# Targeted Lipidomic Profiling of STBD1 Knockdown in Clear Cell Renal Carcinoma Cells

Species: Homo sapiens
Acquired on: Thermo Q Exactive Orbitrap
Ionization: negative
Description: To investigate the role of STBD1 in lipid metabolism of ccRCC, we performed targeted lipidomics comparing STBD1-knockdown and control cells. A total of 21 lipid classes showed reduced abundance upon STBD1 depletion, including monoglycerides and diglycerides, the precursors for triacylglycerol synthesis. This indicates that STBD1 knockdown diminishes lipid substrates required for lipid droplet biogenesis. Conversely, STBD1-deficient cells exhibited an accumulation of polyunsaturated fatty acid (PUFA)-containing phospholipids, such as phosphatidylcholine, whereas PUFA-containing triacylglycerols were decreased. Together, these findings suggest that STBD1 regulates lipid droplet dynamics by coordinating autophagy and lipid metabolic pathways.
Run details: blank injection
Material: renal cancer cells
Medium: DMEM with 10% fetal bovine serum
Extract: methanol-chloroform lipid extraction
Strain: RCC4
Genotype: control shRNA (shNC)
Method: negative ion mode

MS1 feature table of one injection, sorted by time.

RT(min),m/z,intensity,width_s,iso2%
10.96,794.5708,5.7e4,8,-
10.96,831.6605,4.3e4,8,-
10.96,805.6476,4.0e4,8,-
10.96,965.5044,3.6e4,10,-
10.96,740.5608,2.9e4,13,-
10.96,1288.4543,2.3e4,11,-
10.96,257.2123,1.9e4,36,-
10.96,402.8852,1.8e4,102,-
10.96,304.9144,1.8e4,55,-
10.96,1210.4362,1.7e4,12,-
10.96,272.2313,1.5e4,25,-
10.96,309.2074,1.2e4,26,-
10.96,210.0769,1.1e4,16,-
10.99,920.6442,5.4e4,7,-
10.99,869.6481,5.2e4,7,-
10.99,240.8705,1.5e4,13,-
10.99,207.0660,1.3e4,75,-
11.01,307.8519,1.4e4,50,-
11.01,1172.5452,1.4e4,13,-
11.07,648.8546,1.7e4,26,-
11.07,600.8545,1.3e4,21,-
11.10,675.5601,9.7e4,8,-
11.10,666.5294,6.9e4,6,-
11.10,1219.8063,3.2e4,8,-
11.10,693.5472,3.2e4,6,-
11.10,755.5799,3.2e4,13,-
11.10,716.8423,1.4e4,25,-
11.10,911.6527,1.4e4,18,-
11.10,1026.5395,1.2e4,17,-
11.10,850.8180,1.1e4,23,-
11.12,716.5604,5.5e4,11,-
11.12,843.6653,3.8e4,10,-
11.12,820.6115,2.0e4,13,-
11.12,858.6764,1.2e4,18,-
11.12,672.8602,1.1e4,26,-
11.12,740.8483,1.1e4,13,-
11.15,648.4762,4.8e4,8,-
11.15,638.8258,1.6e4,20,-
11.15,394.8914,1.4e4,15,-
11.15,464.8792,1.4e4,26,-
11.15,854.8309,1.3e4,23,-
11.15,776.8149,1.2e4,50,-
11.15,892.6443,1.2e4,18,-
11.15,840.7872,1.2e4,26,-
11.15,429.1514,1.1e4,13,-
11.15,205.0506,1.1e4,11,-
11.18,726.5359,1.0e5,7,-
11.18,778.5754,1.0e5,21,-
11.18,919.6292,9.1e4,13,-
11.18,646.4794,7.1e4,7,-
11.18,688.5896,4.5e4,10,-
11.18,802.5728,2.9e4,12,-
11.18,643.4791,2.6e4,7,-
11.18,846.5626,1.8e4,21,-
11.18,914.6111,1.8e4,17,-
11.18,705.5791,1.6e4,10,-
11.18,679.5644,1.5e4,13,-
11.18,856.6081,1.4e4,20,-
11.18,429.8601,1.1e4,13,-
11.21,1314.7533,7.6e4,7,-
11.21,846.6242,6.8e4,17,12
11.21,248.9784,6.8e4,18,-
11.21,1236.7358,4.0e4,7,42
11.21,1536.9138,3.5e4,7,-
11.21,1382.7392,3.2e4,7,-
11.21,248.9864,2.8e4,34,-
11.23,872.6390,3.4e4,15,-
11.23,820.5494,3.3e4,10,-
11.23,952.5869,1.5e4,28,-
11.23,1020.5739,1.0e4,7,-
11.26,870.6296,5.3e4,7,-
11.26,1220.7501,4.7e4,7,-
11.26,1142.7353,4.1e4,7,-
11.26,910.6554,1.5e4,23,-
11.26,438.8744,1.2e4,23,-
11.29,794.6186,7.1e4,21,-
11.29,1333.8357,4.7e4,7,-
11.29,884.6013,3.0e4,18,-
11.29,682.6001,2.2e4,7,-
11.29,672.5717,1.6e4,7,-
11.29,574.8497,1.2e4,28,-
11.32,872.5795,9.4e4,10,-
11.32,940.5659,4.9e4,10,24
11.32,945.6444,3.8e4,12,-
11.32,1008.5544,3.1e4,8,35
11.32,894.6604,3.0e4,23,-
11.32,708.8281,2.0e4,23,-
11.32,1076.5394,1.6e4,10,-
11.34,996.5748,3.4e4,21,-
11.34,624.5575,2.8e4,7,-
11.34,820.5869,1.3e4,7,-
11.34,589.9018,1.2e4,24,-
11.34,575.8641,1.2e4,50,-
11.34,226.9623,1.1e4,13,-
11.37,908.6458,4.0e4,7,-
11.37,1480.9268,1.7e4,7,-
11.37,1132.5486,1.4e4,13,-
11.37,352.9121,1.2e4,25,-
11.37,706.8139,1.2e4,10,-
11.40,860.6006,1.1e5,15,-
11.40,872.6841,1.1e5,8,-
11.40,1178.7794,8.8e4,7,-
11.40,830.6297,8.5e4,8,-
11.40,928.5877,5.5e4,13,17
11.40,854.6737,4.6e4,13,-
11.40,780.5928,3.9e4,10,56
11.40,918.5601,2.1e4,13,-
11.40,1064.5620,2.0e4,13,-
11.40,986.5479,1.8e4,8,-
11.40,511.8532,1.5e4,52,-
11.40,228.9026,1.3e4,36,-
11.40,532.8665,1.2e4,26,-
11.40,214.1447,1.1e4,39,-
11.40,386.8625,1.1e4,50,-
11.42,784.5862,5.6e4,10,-
11.42,862.6551,5.5e4,8,-
11.42,814.6427,4.8e4,7,-
11.42,770.5326,4.4e4,8,-
11.42,876.5870,2.9e4,14,-
11.42,850.5720,2.2e4,16,-
11.42,944.5741,2.2e4,14,-
11.42,838.5205,1.8e4,10,-
11.42,920.5604,1.7e4,11,-
11.42,1012.5609,1.6e4,16,-
11.42,852.5739,1.5e4,13,-
11.42,595.8597,1.1e4,23,-
11.45,846.6704,4.7e4,7,-
11.45,1022.5901,4.5e4,20,-
11.45,810.6011,1.9e4,18,-
11.45,997.5788,1.9e4,16,-
11.45,826.5595,1.6e4,15,-
11.45,878.5893,1.4e4,24,-
11.45,1465.9688,1.2e4,39,-
11.48,970.7202,9.4e4,7,-
11.48,758.5716,7.6e4,10,-
11.48,1074.6844,7.6e4,5,-
11.48,954.6021,6.7e4,18,-
11.48,858.5183,4.2e4,11,-
11.48,796.5868,4.1e4,11,-
11.48,1033.7163,3.8e4,7,-
11.48,1090.5780,2.8e4,16,-
11.48,487.3223,2.4e4,113,-
11.48,822.5642,2.3e4,21,-
11.48,377.2731,1.9e4,28,-
11.48,822.6022,1.9e4,11,-
11.48,828.4885,1.9e4,10,-
11.48,890.5526,1.8e4,15,-
11.48,299.9193,1.5e4,54,-
11.48,368.2679,1.1e4,52,-
11.51,786.5193,1.1e5,10,36
11.51,1000.5089,9.5e4,11,-
11.51,854.5070,8.7e4,10,30
11.51,1068.4958,5.7e4,11,-
11.51,990.4818,4.7e4,11,45
11.51,1136.4844,4.6e4,11,-
11.51,1220.6880,4.0e4,7,-
11.51,994.4928,3.8e4,10,-
11.51,813.5406,3.6e4,11,-
11.51,874.5959,3.1e4,8,-
11.51,910.5273,2.6e4,11,-
11.51,881.5260,2.5e4,10,-
11.51,1126.4564,1.7e4,6,-
11.51,230.9557,1.6e4,65,-
11.51,491.3596,1.6e4,24,-
11.51,949.5135,1.4e4,11,-
11.51,865.5812,1.3e4,10,-
11.51,732.5922,1.3e4,11,-
11.51,958.5372,1.1e4,16,-
11.51,362.8756,1.1e4,20,-
11.51,200.9396,1.1e4,27,-
11.53,980.6814,9.5e4,8,-
11.53,1126.6848,5.7e4,6,-
11.53,922.4945,5.6e4,11,39
11.53,944.7040,4.3e4,6,-
11.53,778.5769,4.2e4,7,-
11.53,926.5054,4.1e4,10,-
11.53,1058.4689,2.6e4,11,-
11.53,1062.4813,2.6e4,18,-
11.53,1204.4757,2.2e4,10,-
11.53,1130.4666,1.8e4,11,-
11.53,978.5143,1.7e4,10,-
11.53,845.6776,1.7e4,8,-
11.53,485.3488,1.3e4,47,-
11.53,1226.5511,1.2e4,11,-
11.53,257.1396,1.2e4,38,-
11.53,209.0818,1.1e4,44,-
11.53,208.0646,1.1e4,15,-
11.53,429.8600,1.1e4,32,-
11.56,206.9422,1.8e4,31,-
11.59,473.2830,1.1e5,13,-
11.59,656.5161,9.2e4,8,-
11.59,1248.7819,6.0e4,6,-
11.59,647.4846,5.8e4,8,-
11.59,1170.7649,3.9e4,6,-
11.59,674.5031,3.3e4,11,-
11.59,248.9853,2.8e4,18,-
11.59,725.5006,1.5e4,6,-
11.59,646.4868,1.5e4,6,-
11.59,908.5222,1.5e4,8,-
11.59,489.2782,1.5e4,11,-
11.59,257.9391,1.4e4,16,-
11.59,394.8914,1.2e4,19,-
11.59,730.3380,1.1e4,6,-
11.59,299.9606,1.1e4,11,-
11.59,398.8869,1.0e4,18,-
11.61,1061.6385,7.1e4,13,-
11.61,772.5484,5.0e4,10,-
11.61,847.6486,4.6e4,11,-
11.61,840.5359,3.3e4,7,-
11.61,797.6539,3.1e4,8,-
11.61,1197.6132,2.4e4,10,-
11.61,916.6385,2.1e4,16,-
11.61,1119.5969,2.0e4,18,-
11.61,987.6321,1.6e4,10,-
11.61,1333.5902,1.4e4,6,-
11.61,325.2025,1.3e4,42,-
11.61,390.9022,1.3e4,49,-
11.61,239.0925,1.3e4,31,-
11.64,870.6242,1.1e5,14,-
11.64,993.6506,1.0e5,13,21
11.64,1154.7789,7.5e4,6,-
11.64,756.5901,4.1e4,26,-
11.64,1129.6251,3.5e4,10,-
11.64,983.6216,3.1e4,11,-
11.64,1051.6081,1.8e4,10,-
11.64,1265.6002,1.6e4,8,-
11.64,1187.5852,1.5e4,10,-
11.64,285.9089,1.1e4,21,-
11.64,928.5202,1.1e4,16,-
11.64,331.1768,1.0e4,16,-
11.67,673.5004,3.2e4,10,-
11.67,1070.5099,1.6e4,18,-
11.67,317.8307,1.5e4,131,-
11.67,267.8482,1.4e4,54,-
11.67,1070.5571,1.1e4,13,-
11.69,866.5503,9.7e4,13,-
11.69,899.6481,6.5e4,13,22
11.69,934.5388,5.2e4,11,-
11.69,682.5316,4.4e4,8,-
11.69,1002.5217,3.4e4,18,-
11.69,967.6348,3.1e4,11,-
11.69,312.2054,2.9e4,47,-
11.69,856.5218,2.8e4,11,-
11.69,935.5829,2.6e4,15,-
11.69,700.5211,2.0e4,8,-
11.69,889.6196,1.2e4,6,-
11.69,912.5953,1.1e4,11,-
11.69,253.1447,1.1e4,11,-
11.72,902.6083,3.1e4,21,-
11.72,1035.6228,2.2e4,10,-
11.72,850.6109,1.4e4,10,-
11.72,815.5544,1.2e4,8,-
11.75,709.5442,5.9e4,8,-
11.75,626.5737,2.1e4,6,-
11.77,842.6736,7.7e4,8,-
11.77,928.6275,5.4e4,16,22
11.77,954.6437,3.1e4,21,-
11.77,996.6152,2.9e4,19,-
11.77,708.5477,1.3e4,6,-
11.80,769.6240,3.9e4,8,-
11.80,1166.7789,3.3e4,6,-
11.85,1008.7131,6.1e4,8,-
11.85,716.5977,5.6e4,11,-
11.85,375.8783,1.7e4,57,-
11.88,1086.7298,9.7e4,8,-
11.88,778.5665,8.1e4,7,-
11.88,726.6261,6.3e4,8,-
11.88,1494.9408,4.2e4,7,-
11.88,668.5768,1.8e4,7,-
11.91,752.5509,9.2e4,8,-
11.91,893.6839,5.9e4,6,-
11.91,1060.7133,4.9e4,7,-
11.91,674.4913,4.1e4,7,-
11.91,502.8503,4.1e4,10,-
11.91,672.4946,3.8e4,7,-
11.91,970.5939,3.0e4,10,-
11.91,982.6956,2.7e4,7,-
11.91,267.1967,2.2e4,10,-
11.91,317.9516,2.2e4,42,-
11.91,574.8501,2.2e4,15,-
11.91,228.9027,2.0e4,18,-
11.91,370.8870,2.0e4,34,-
11.91,438.8745,1.9e4,13,-
11.91,327.2180,1.7e4,28,-
11.91,506.8610,1.5e4,11,-
11.91,355.1585,1.4e4,29,-
11.91,255.1240,1.4e4,62,-
11.91,249.9641,1.3e4,40,-
11.91,281.8539,1.2e4,29,-
11.91,275.1504,1.0e4,21,-
11.94,1058.6361,6.1e4,6,-
11.94,980.6177,5.9e4,6,-
11.94,746.5712,5.9e4,8,-
11.94,675.4957,3.3e4,12,-
11.94,527.8723,2.9e4,15,-
11.94,984.6294,2.9e4,7,-
11.94,400.9096,2.3e4,23,-
11.94,332.9222,2.2e4,13,-
11.94,508.8771,2.2e4,16,-
11.94,215.0923,2.0e4,161,-
11.94,325.9065,2.0e4,16,-
11.94,955.6471,1.7e4,16,-
11.94,1022.6331,1.7e4,15,-
11.94,457.3179,1.7e4,25,-
11.94,1038.5811,1.5e4,18,-
11.94,643.8514,1.5e4,28,-
11.94,492.8218,1.5e4,66,-
11.94,502.1387,1.5e4,74,-
11.94,435.8945,1.5e4,113,-
11.94,526.8545,1.4e4,64,-
11.94,314.2423,1.3e4,67,-
11.96,862.5782,1.1e5,7,85
11.96,954.5997,6.3e4,10,-
11.96,934.5778,4.5e4,16,-
11.96,248.9846,3.0e4,70,-
11.96,944.5678,3.0e4,6,-
11.96,743.5799,2.7e4,13,-
11.96,976.5481,2.7e4,11,-
11.96,281.2122,2.4e4,15,-
11.96,1002.5668,2.3e4,18,-
11.96,232.9146,2.3e4,18,-
11.96,440.8898,2.2e4,23,-
11.96,576.8647,2.0e4,81,-
11.96,857.5647,1.9e4,11,-
11.96,220.1467,1.9e4,11,-
11.96,594.8424,1.9e4,59,-
11.96,393.8941,1.8e4,51,-
11.96,257.9392,1.4e4,57,-
11.96,663.8473,1.4e4,26,-
11.96,230.8998,1.2e4,51,-
11.96,358.8613,1.1e4,51,-
11.99,886.6169,8.6e4,8,-
11.99,840.5739,7.6e4,11,-
11.99,866.5898,7.5e4,11,18
11.99,758.5925,5.3e4,10,-
11.99,742.5764,3.5e4,15,-
11.99,385.9393,2.1e4,66,-
11.99,395.9089,1.9e4,18,-
11.99,229.1808,1.6e4,59,-
11.99,471.3332,1.5e4,60,-
11.99,830.5470,1.4e4,11,-
12.02,724.5259,8.5e4,7,99
12.02,908.5614,3.9e4,11,-
12.02,848.6169,3.7e4,8,-
12.02,1337.8676,2.7e4,7,-
12.02,322.9143,2.0e4,96,-
12.02,1131.6418,2.0e4,11,-
12.05,927.6796,8.8e4,13,-
12.05,995.6645,4.2e4,11,-
12.05,779.5698,3.9e4,7,-
12.05,822.6031,3.5e4,7,-
12.05,880.6895,2.9e4,8,-
12.05,912.6714,2.7e4,18,-
12.05,1063.6520,2.6e4,15,-
12.05,917.6497,1.8e4,10,-
12.05,499.3649,1.4e4,82,-
12.05,341.2700,1.3e4,10,-
12.05,307.8520,1.2e4,13,-
12.05,209.0819,1.2e4,10,-
12.07,1004.7265,7.0e4,7,-
12.07,698.5102,2.5e4,7,-
12.07,368.2682,1.1e4,31,-
12.10,325.8626,1.8e4,56,-
12.10,791.4919,1.5e4,10,-
12.10,1199.6300,1.2e4,16,-
12.10,345.1923,1.0e4,13,-
12.13,833.6771,8.6e4,13,15
12.13,923.6652,6.3e4,6,-
12.13,947.6593,3.9e4,7,-
12.13,901.6642,2.8e4,10,-
12.13,666.8440,1.1e4,10,-
12.13,299.9612,1.0e4,11,-
12.15,744.5911,1.5e4,20,-
12.15,825.6224,1.2e4,11,-
12.15,668.8424,1.0e4,26,-
12.18,858.6246,1.5e4,30,-
12.21,1221.8223,3.5e4,7,-
12.21,241.9463,1.1e4,20,-
12.24,1206.8105,2.7e4,7,-
12.24,488.8863,1.1e4,15,-
12.26,443.8659,2.1e4,124,-
12.26,696.7845,1.1e4,46,-
12.26,429.1513,1.1e4,48,-
12.29,657.5797,1.1e5,7,-
12.29,992.6636,1.0e5,8,-
12.29,656.5765,8.7e4,7,-
12.29,892.6078,8.4e4,8,-
12.29,914.6450,6.5e4,7,-
12.29,845.6794,4.1e4,11,-
12.29,683.5962,3.4e4,18,-
12.29,780.5835,3.3e4,11,-
12.29,982.6328,2.7e4,7,-
12.29,226.9662,2.6e4,36,-
12.29,375.8785,1.6e4,51,-
12.29,630.8121,1.3e4,49,-
12.29,658.8131,1.1e4,20,-
12.32,1316.7695,8.2e4,7,-
12.32,637.5896,7.5e4,8,-
12.32,627.5611,5.7e4,7,-
12.32,810.6843,5.5e4,7,-
